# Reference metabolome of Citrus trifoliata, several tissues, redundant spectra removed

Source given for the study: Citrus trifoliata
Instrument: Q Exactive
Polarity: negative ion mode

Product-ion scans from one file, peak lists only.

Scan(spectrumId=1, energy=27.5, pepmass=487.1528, peakList={53.0106: 9, 59.0125: 100, 61.9869: 13, 62.9723: 9, 81.8823: 13, 92.0494: 10, 144.9846: 10, 240.0277: 17, 257.0318: 11, 271.7885: 10, 343.9551: 11})

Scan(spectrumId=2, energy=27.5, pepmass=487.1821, peakList={59.0125: 100, 71.0125: 40, 73.0282: 27, 83.0125: 11, 85.0282: 10, 89.0232: 16, 101.0232: 25, 113.0234: 14, 121.0282: 12, 123.0440: 10, 137.0233: 9, 151.0022: 19, 151.0754: 10, 163.0754: 10, 193.0496: 10, 221.1178: 49, 239.1285: 10, 459.1115: 8})

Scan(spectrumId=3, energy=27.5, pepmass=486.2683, peakList={88.0391: 61, 147.0805: 2, 163.1118: 3, 187.1124: 3, 280.1460: 2, 309.2225: 2, 337.2168: 100, 338.2194: 8, 486.2672: 12})

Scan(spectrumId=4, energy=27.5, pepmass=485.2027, peakList={59.0125: 62, 71.0125: 23, 72.9917: 2, 73.0281: 7, 83.0128: 3, 85.0281: 10, 87.0075: 2, 89.0231: 11, 95.0126: 2, 101.0233: 16, 107.0490: 3, 113.0234: 8, 119.0338: 5, 161.0448: 2, 323.1489: 4, 425.1829: 3, 443.1913: 5, 485.2029: 100})

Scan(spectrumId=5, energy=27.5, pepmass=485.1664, peakList={59.0125: 100, 71.0125: 14, 89.0231: 11, 99.0438: 12, 101.0232: 11, 113.0234: 6, 117.0546: 21, 121.0285: 11, 149.0234: 19, 160.0395: 7, 164.0470: 20, 190.0264: 12, 205.0499: 17, 221.0811: 8, 223.0607: 24, 265.0711: 14, 279.1084: 76, 485.1654: 50})

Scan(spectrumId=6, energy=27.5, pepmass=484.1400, peakList={59.0125: 16, 147.0441: 4, 157.0283: 5, 161.0234: 21, 185.0236: 94, 186.0268: 4, 225.0413: 46, 227.0337: 5, 240.0662: 83, 241.0700: 5, 250.0504: 4, 264.0667: 6, 410.0668: 20, 411.0730: 7, 426.0981: 100, 427.1013: 12, 466.1299: 26, 484.1399: 99})

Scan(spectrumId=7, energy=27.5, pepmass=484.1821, peakList={59.0125: 11, 71.0125: 24, 71.0488: 3, 85.0281: 3, 88.0391: 4, 101.0232: 2, 121.0284: 100, 122.0318: 4, 135.0441: 8, 146.0813: 11, 362.1451: 7, 484.1823: 71})

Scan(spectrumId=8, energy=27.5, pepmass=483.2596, peakList={59.0125: 100})

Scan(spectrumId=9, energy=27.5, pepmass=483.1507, peakList={59.0125: 20, 71.0125: 10, 85.0282: 11, 93.0334: 54, 103.0389: 28, 121.0285: 8, 136.0155: 9, 137.0234: 100, 147.0806: 10, 173.0599: 21, 191.0708: 11, 205.0502: 9, 217.0501: 9, 235.0612: 8, 265.0927: 32, 277.0718: 13, 337.0926: 9, 483.1483: 93})

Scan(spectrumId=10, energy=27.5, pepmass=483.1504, peakList={59.0125: 100, 71.0126: 2, 128.0341: 3})

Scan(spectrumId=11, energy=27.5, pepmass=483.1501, peakList={59.0125: 9, 71.0124: 9, 85.0284: 6, 101.0232: 6, 115.0390: 10, 121.0285: 12, 147.0441: 6, 149.0234: 83, 164.0470: 56, 175.0026: 21, 190.0263: 56, 191.0342: 8, 205.0499: 75, 223.0605: 100, 265.0717: 8, 277.0938: 6, 367.1036: 11, 439.1597: 25})

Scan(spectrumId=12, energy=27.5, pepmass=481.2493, peakList={69.0332: 8, 79.0540: 4, 131.0366: 7, 155.0731: 7, 166.0653: 6, 170.0965: 2, 180.0811: 9, 182.0966: 50, 198.0916: 100, 199.0950: 4, 259.0873: 10, 282.1499: 17, 359.1400: 9, 381.1967: 8, 399.1707: 2, 481.2496: 8})

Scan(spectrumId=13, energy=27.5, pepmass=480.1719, peakList={59.0125: 77, 61.9870: 100, 71.0125: 24, 72.9917: 9, 83.0489: 34, 85.0283: 9, 89.0230: 12, 101.0231: 14, 107.0491: 6, 113.0232: 9, 121.0284: 6, 121.0648: 17, 161.0961: 12, 173.0962: 13, 239.1442: 11, 257.1541: 28, 275.1647: 29, 301.1443: 28})

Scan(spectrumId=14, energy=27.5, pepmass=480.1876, peakList={59.0125: 16, 61.9870: 4, 71.0126: 7, 73.0280: 4, 85.0282: 2, 89.0231: 4, 101.0232: 4, 121.0283: 4, 156.0809: 5, 205.1228: 4, 220.1102: 12, 230.1169: 5, 258.1131: 17, 276.1239: 100, 277.1287: 5, 285.0399: 3, 382.1160: 2, 399.0996: 3})

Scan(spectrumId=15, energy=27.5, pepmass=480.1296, peakList={59.0124: 2, 199.0268: 8, 227.0218: 19, 228.0295: 8, 255.0170: 45, 256.0245: 21, 257.0326: 26, 258.0377: 2, 270.0406: 100, 271.0478: 27, 272.0562: 63, 273.0597: 4, 450.1187: 3, 480.1295: 16})

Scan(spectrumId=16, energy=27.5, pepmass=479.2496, peakList={59.0125: 100, 61.9871: 5, 87.0438: 4})

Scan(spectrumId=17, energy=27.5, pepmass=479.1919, peakList={57.9743: 2, 59.0125: 2, 109.0283: 2, 121.0284: 11, 122.0363: 16, 123.0444: 3, 149.0234: 9, 161.0234: 4, 177.1275: 3, 245.1543: 100, 246.1579: 6, 264.0696: 2, 273.1494: 36, 274.1530: 3, 479.1925: 14})

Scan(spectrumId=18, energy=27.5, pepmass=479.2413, peakList={59.0124: 6, 78.9579: 8, 80.9640: 3, 92.0492: 5, 110.9843: 8, 129.0909: 6, 169.1225: 4, 181.1221: 4, 185.0211: 8, 197.1176: 10, 199.1330: 6, 211.1333: 16, 270.0407: 5, 272.0557: 3, 293.2125: 12, 311.2225: 100, 312.2263: 9, 479.2428: 30})

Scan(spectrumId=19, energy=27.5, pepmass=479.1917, peakList={57.9743: 4, 59.0125: 7, 121.0284: 11, 122.0363: 15, 123.0445: 3, 149.0235: 8, 161.0236: 4, 177.1273: 3, 194.9992: 3, 214.0349: 4, 245.1542: 100, 246.1577: 6, 264.0698: 5, 267.1962: 5, 273.1494: 35, 274.1529: 3, 311.1860: 3, 479.1937: 16})

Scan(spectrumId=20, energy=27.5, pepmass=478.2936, peakList={78.9577: 100, 96.9684: 8, 152.9948: 17, 171.0054: 19, 478.2933: 63})

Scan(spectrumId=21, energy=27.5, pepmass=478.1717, peakList={59.0125: 100, 61.9870: 31, 71.0125: 45, 73.0281: 41, 83.0125: 15, 85.0281: 9, 89.0232: 9, 101.0232: 36, 113.0233: 10, 183.0806: 9, 185.0964: 7, 229.0868: 11, 238.0869: 59, 256.0975: 38, 433.1514: 6, 451.1602: 26, 460.1616: 29, 478.1704: 16})

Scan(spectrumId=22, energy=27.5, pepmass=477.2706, peakList={59.0125: 100})

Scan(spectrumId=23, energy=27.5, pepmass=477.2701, peakList={59.0125: 100, 71.0126: 5, 73.0283: 2, 101.0231: 4, 151.0027: 3})

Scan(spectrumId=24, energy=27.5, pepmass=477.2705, peakList={59.0125: 100, 71.0125: 4})

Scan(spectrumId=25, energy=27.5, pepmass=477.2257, peakList={59.0125: 8, 61.9869: 9, 78.9577: 22, 83.0125: 10, 110.9842: 17, 125.0963: 15, 139.1114: 7, 163.1119: 9, 165.1279: 20, 167.0108: 7, 181.1225: 11, 185.0213: 20, 191.1062: 9, 209.1177: 100, 247.2066: 15, 291.1965: 96, 309.2070: 90, 477.2248: 56})

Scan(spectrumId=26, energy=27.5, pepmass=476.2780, peakList={78.9577: 100, 96.9683: 9, 152.9948: 19, 171.0055: 21, 476.2778: 62})

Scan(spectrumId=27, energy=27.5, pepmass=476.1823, peakList={61.9870: 100, 171.1020: 4, 209.1184: 2, 249.1499: 3})

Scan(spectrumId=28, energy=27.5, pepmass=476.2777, peakList={78.9577: 100, 96.9683: 9, 152.9947: 16, 171.0054: 18, 476.2777: 54})

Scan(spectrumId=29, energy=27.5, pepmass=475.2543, peakList={59.0125: 100, 71.0125: 46, 73.0282: 29, 83.0126: 9, 85.0282: 12, 87.0076: 2, 89.0232: 16, 95.0126: 4, 99.0077: 2, 99.0439: 3, 101.0232: 29, 113.0233: 32, 119.0339: 7, 143.0341: 3, 161.0448: 9, 271.1902: 2, 415.2335: 18, 433.2442: 7})

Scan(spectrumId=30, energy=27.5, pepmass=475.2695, peakList={59.0125: 7, 61.9871: 7, 78.9578: 81, 96.9685: 7, 125.0960: 14, 152.9948: 10, 171.0058: 10, 185.1176: 9, 209.1178: 7, 231.1395: 9, 233.1186: 5, 249.1509: 6, 278.2208: 10, 383.2226: 9, 401.2319: 7, 457.2595: 100, 458.2629: 13, 475.2679: 86})

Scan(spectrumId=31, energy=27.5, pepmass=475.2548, peakList={59.0125: 100, 71.0126: 2})

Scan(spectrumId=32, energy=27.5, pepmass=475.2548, peakList={59.0125: 100, 71.0125: 5, 73.0281: 3, 85.0282: 2, 89.0233: 2, 101.0232: 3, 113.0233: 3, 191.0552: 5, 415.2330: 3})

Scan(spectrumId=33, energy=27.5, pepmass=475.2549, peakList={59.0125: 100, 71.0125: 4, 85.0281: 3, 101.0232: 2, 113.0233: 3, 191.0552: 4, 415.2321: 2})

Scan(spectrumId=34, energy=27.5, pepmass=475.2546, peakList={59.0125: 100, 71.0125: 26, 73.0281: 10, 83.0127: 3, 85.0282: 9, 87.0439: 3, 89.0231: 13, 95.0127: 4, 101.0232: 13, 113.0233: 25, 119.0339: 5, 143.0343: 2, 161.0444: 7, 179.0557: 3, 415.2344: 18, 433.2450: 6})

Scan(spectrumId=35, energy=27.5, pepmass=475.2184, peakList={59.0125: 100, 71.0125: 28, 73.0282: 8, 85.0282: 32, 89.0232: 8, 101.0232: 11, 103.0389: 49, 165.1280: 9, 174.0315: 18, 183.1377: 11, 197.1533: 8, 206.0215: 13, 227.1281: 43, 241.1441: 64, 265.0921: 16, 269.1390: 8, 297.1498: 35, 313.1446: 9})

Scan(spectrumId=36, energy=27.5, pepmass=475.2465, peakList={57.0529: 10, 59.0124: 42, 61.9869: 17, 69.9493: 65, 78.9576: 39, 161.8661: 12, 190.9595: 14, 210.0333: 11, 277.2174: 100, 278.2189: 14, 295.6935: 13, 383.2252: 16, 401.2298: 23, 404.7029: 14})

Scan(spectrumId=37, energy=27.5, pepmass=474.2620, peakList={78.9577: 100, 96.9684: 9, 152.9948: 16, 171.0055: 17, 474.2620: 55})

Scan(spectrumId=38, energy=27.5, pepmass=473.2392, peakList={59.0125: 100, 119.0493: 3, 268.0385: 3, 269.0454: 9})

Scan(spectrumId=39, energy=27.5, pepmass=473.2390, peakList={59.0125: 100, 73.0282: 3, 101.0232: 4})

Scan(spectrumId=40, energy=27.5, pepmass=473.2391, peakList={59.0125: 100, 71.0125: 4, 73.0283: 3, 101.0232: 3, 113.0232: 2})

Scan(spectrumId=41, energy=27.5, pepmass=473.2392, peakList={59.0125: 100, 71.0126: 4, 73.0282: 3, 85.0281: 2, 101.0232: 4, 113.0231: 2, 241.0501: 3, 268.0373: 3, 269.0453: 12, 271.0972: 4})

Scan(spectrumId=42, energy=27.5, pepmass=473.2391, peakList={59.0125: 100})

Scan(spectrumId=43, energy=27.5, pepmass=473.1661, peakList={59.0125: 69, 71.0125: 27, 73.0281: 11, 85.0282: 11, 89.0230: 11, 101.0232: 17, 108.0204: 9, 113.0231: 13, 119.0126: 7, 147.0081: 7, 149.0235: 18, 152.0106: 7, 164.0472: 15, 175.0027: 41, 190.0263: 100, 205.0498: 98, 223.0604: 29, 473.1662: 88})

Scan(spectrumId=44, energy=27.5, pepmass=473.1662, peakList={59.0125: 100, 71.0125: 31, 73.0281: 14, 83.0125: 5, 85.0282: 10, 89.0232: 13, 101.0232: 21, 113.0232: 16, 119.0129: 5, 119.0337: 6, 149.0234: 12, 161.0446: 7, 164.0471: 12, 175.0027: 28, 190.0263: 81, 205.0499: 92, 223.0607: 23, 473.1653: 82})

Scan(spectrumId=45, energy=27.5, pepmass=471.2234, peakList={59.0125: 100, 71.0125: 3, 73.0281: 3, 101.0232: 4})

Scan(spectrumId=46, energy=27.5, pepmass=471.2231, peakList={59.0125: 100, 71.0125: 7, 73.0282: 10, 83.0126: 3, 85.0282: 4, 101.0232: 9, 103.0389: 6, 113.0231: 2, 161.0447: 2, 207.1385: 2, 265.0928: 6, 427.1968: 7})

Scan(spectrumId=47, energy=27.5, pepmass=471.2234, peakList={59.0125: 100, 71.0124: 2, 73.0281: 2, 471.2192: 2})

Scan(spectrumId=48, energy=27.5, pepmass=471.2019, peakList={58.0047: 1, 59.0124: 1, 67.0176: 2, 72.9918: 1, 75.0074: 9, 83.0489: 5, 121.0648: 7, 135.0805: 1, 147.0805: 5, 149.0962: 3, 165.0912: 1, 183.0809: 1, 215.1069: 1, 217.1226: 4, 243.1022: 5, 257.1909: 1, 351.1965: 2, 471.2019: 100})

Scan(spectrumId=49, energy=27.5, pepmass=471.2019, peakList={58.0048: 1, 59.0125: 1, 67.0176: 2, 75.0074: 9, 83.0489: 5, 95.0126: 1, 121.0648: 7, 135.0804: 1, 137.0962: 1, 147.0805: 5, 149.0961: 3, 165.0911: 1, 183.0807: 1, 217.1228: 4, 243.1022: 5, 257.1902: 2, 351.1961: 1, 471.2018: 100})

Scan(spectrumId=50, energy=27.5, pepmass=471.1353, peakList={61.9431: 5, 71.0126: 62, 72.9915: 10, 85.0282: 34, 87.0077: 13, 96.9587: 11, 113.0234: 51, 173.0452: 9, 235.9971: 7, 271.8021: 7, 300.0760: 8, 321.0852: 7, 339.0919: 11, 411.1127: 13, 471.1358: 100})

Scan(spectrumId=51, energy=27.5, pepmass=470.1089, peakList={116.0494: 5, 160.0394: 100, 161.0428: 4, 204.0295: 5, 264.0665: 3, 470.1088: 12})

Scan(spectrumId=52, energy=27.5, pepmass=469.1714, peakList={57.0333: 5, 59.0125: 17, 71.0126: 8, 85.0282: 19, 93.0334: 12, 95.0126: 7, 99.9244: 4, 103.0389: 30, 107.0491: 9, 108.0205: 9, 136.0156: 54, 149.0234: 20, 177.0915: 10, 221.0815: 21, 235.0968: 6, 265.0936: 8, 307.1552: 7, 469.1703: 100})

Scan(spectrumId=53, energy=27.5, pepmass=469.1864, peakList={59.0124: 18, 85.0282: 10, 121.0285: 8, 121.0647: 6, 135.0805: 9, 145.0651: 4, 147.0803: 5, 149.0598: 5, 163.0756: 9, 165.0913: 15, 205.1226: 8, 231.1020: 5, 243.1023: 10, 283.1696: 4, 399.1809: 7, 407.1864: 7, 425.1964: 23, 469.1862: 100})

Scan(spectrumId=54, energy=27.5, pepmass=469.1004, peakList={59.0124: 20, 71.0125: 34, 72.9917: 16, 83.0127: 19, 87.0076: 14, 99.0075: 35, 111.0076: 40, 112.9868: 84, 115.0024: 15, 129.0180: 19, 142.9976: 19, 145.0132: 94, 173.0081: 19, 191.1070: 16, 263.0580: 54, 307.0824: 19, 451.0904: 15, 469.0958: 100})

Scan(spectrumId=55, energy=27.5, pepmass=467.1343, peakList={59.0125: 100, 121.0280: 4, 162.8381: 12, 201.0195: 2, 407.1757: 5})

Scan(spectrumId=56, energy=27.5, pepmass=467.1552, peakList={59.0125: 8, 71.0126: 11, 101.0232: 7, 108.0207: 15, 109.0285: 8, 149.0602: 7, 152.0105: 13, 159.0436: 5, 175.0390: 11, 176.0470: 16, 177.0548: 88, 203.0343: 96, 204.0371: 4, 220.0371: 6, 221.0450: 53, 305.1379: 12, 407.1325: 8, 467.1529: 100})

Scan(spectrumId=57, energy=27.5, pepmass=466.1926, peakList={59.0125: 15, 61.9869: 4, 71.0126: 32, 71.0489: 11, 85.0282: 17, 88.0391: 36, 89.0232: 6, 99.0441: 6, 101.0233: 7, 103.0389: 28, 113.0233: 7, 146.0813: 48, 161.0448: 3, 218.1027: 28, 247.0819: 10, 265.0925: 28, 319.1034: 11, 466.1925: 100})

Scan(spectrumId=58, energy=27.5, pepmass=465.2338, peakList={59.0125: 100, 71.0126: 12, 85.0284: 6, 89.0231: 8, 101.0233: 5, 113.0232: 5, 119.0342: 4, 179.0549: 3, 405.2152: 3})

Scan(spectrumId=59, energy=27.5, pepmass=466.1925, peakList={59.0125: 5, 61.9870: 100, 71.0125: 4, 242.1478: 2, 466.1939: 4})

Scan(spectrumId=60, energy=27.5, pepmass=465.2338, peakList={57.0332: 7, 59.0125: 100, 71.0125: 32, 72.9917: 5, 85.0282: 19, 89.0231: 40, 101.0231: 20, 113.0230: 13, 119.0338: 20, 143.0339: 5, 149.0963: 12, 161.0444: 9, 167.1066: 25, 179.0552: 15, 191.0195: 6, 209.0302: 6, 225.1491: 7, 405.2123: 51})

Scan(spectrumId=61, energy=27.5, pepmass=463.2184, peakList={59.0125: 100, 71.0125: 25, 73.0282: 9, 83.0125: 5, 85.0282: 12, 89.0231: 6, 99.0075: 4, 101.0232: 17, 113.0232: 11, 161.0446: 6, 183.1382: 4, 289.1655: 30, 290.1687: 2, 331.1757: 3, 421.2074: 19, 463.2181: 8})

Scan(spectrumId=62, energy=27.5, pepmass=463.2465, peakList={59.0124: 3, 78.9576: 7, 110.9840: 5, 113.0958: 2, 185.0212: 6, 195.1383: 15, 255.0170: 2, 257.0328: 2, 270.0402: 5, 271.0486: 3, 272.0558: 2, 277.2172: 15, 295.2275: 100, 296.2305: 7, 371.9359: 3, 411.9679: 5, 463.2462: 16})

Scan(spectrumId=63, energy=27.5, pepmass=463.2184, peakList={57.0332: 7, 59.0125: 30, 69.0332: 25, 71.0125: 16, 73.0281: 4, 85.0281: 7, 87.0439: 5, 89.0231: 4, 101.0232: 6, 113.0232: 4, 138.0676: 11, 153.0912: 33, 161.0446: 4, 205.1226: 2, 241.1442: 100, 242.1475: 5, 403.1977: 2})

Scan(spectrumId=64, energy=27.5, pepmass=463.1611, peakList={59.0125: 100, 329.2330: 2})

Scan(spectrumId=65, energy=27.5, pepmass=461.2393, peakList={59.0125: 100, 60.0158: 3, 61.0167: 5, 71.0126: 16, 72.9919: 3, 73.0281: 7, 75.0072: 2, 83.0124: 4, 85.0280: 9, 87.0073: 3, 89.0232: 6, 93.0333: 3, 101.0233: 12, 103.0391: 3, 113.0232: 7, 119.0493: 3, 161.0452: 3, 419.2608: 2})

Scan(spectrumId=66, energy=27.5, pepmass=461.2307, peakList={59.0124: 3, 61.9870: 8, 78.9577: 8, 110.9841: 7, 167.0104: 2, 185.0211: 8, 195.1384: 9, 207.1019: 4, 223.1332: 7, 225.1127: 3, 275.2014: 5, 293.2120: 100, 294.2156: 8, 461.2321: 17})

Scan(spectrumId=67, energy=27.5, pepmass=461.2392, peakList={57.0332: 5, 58.0047: 2, 59.0125: 12, 71.0125: 8, 73.0282: 5, 85.0282: 21, 101.0234: 2, 103.0389: 33, 183.1382: 5, 195.1384: 6, 197.1543: 3, 209.1541: 4, 213.1490: 31, 227.1646: 10, 237.1490: 6, 255.1597: 6, 265.0927: 4, 461.2390: 100})

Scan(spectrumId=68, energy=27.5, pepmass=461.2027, peakList={59.0125: 100, 71.0126: 5, 73.0282: 3, 101.0232: 4, 153.1274: 11, 179.1066: 4, 197.1176: 24})

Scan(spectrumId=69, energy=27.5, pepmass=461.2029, peakList={59.0125: 100, 71.0125: 4, 73.0281: 3, 101.0233: 3, 153.1275: 13, 179.1069: 3, 197.1176: 23})

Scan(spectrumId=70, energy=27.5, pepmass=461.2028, peakList={59.0125: 80, 69.0333: 6, 71.0125: 26, 73.0281: 7, 85.0281: 8, 89.0232: 8, 101.0231: 10, 109.0646: 5, 113.0234: 6, 127.0753: 19, 137.0598: 14, 139.1119: 6, 155.0704: 13, 160.0395: 11, 183.1018: 24, 197.1177: 14, 225.1127: 30, 461.2009: 100})

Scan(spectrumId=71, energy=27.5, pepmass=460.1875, peakList={61.9870: 100})

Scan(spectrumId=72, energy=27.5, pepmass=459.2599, peakList={59.0125: 100, 71.0125: 11, 73.0281: 2, 85.0282: 9, 89.0231: 5, 101.0232: 6, 113.0233: 10, 161.0444: 2, 399.2389: 10, 417.2500: 7})

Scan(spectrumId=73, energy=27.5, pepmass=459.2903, peakList={107.0490: 29, 163.1119: 100, 164.1153: 4, 283.1702: 30, 295.1700: 16, 459.2897: 80})

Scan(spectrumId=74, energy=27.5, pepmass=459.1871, peakList={59.0125: 100, 71.0125: 3})
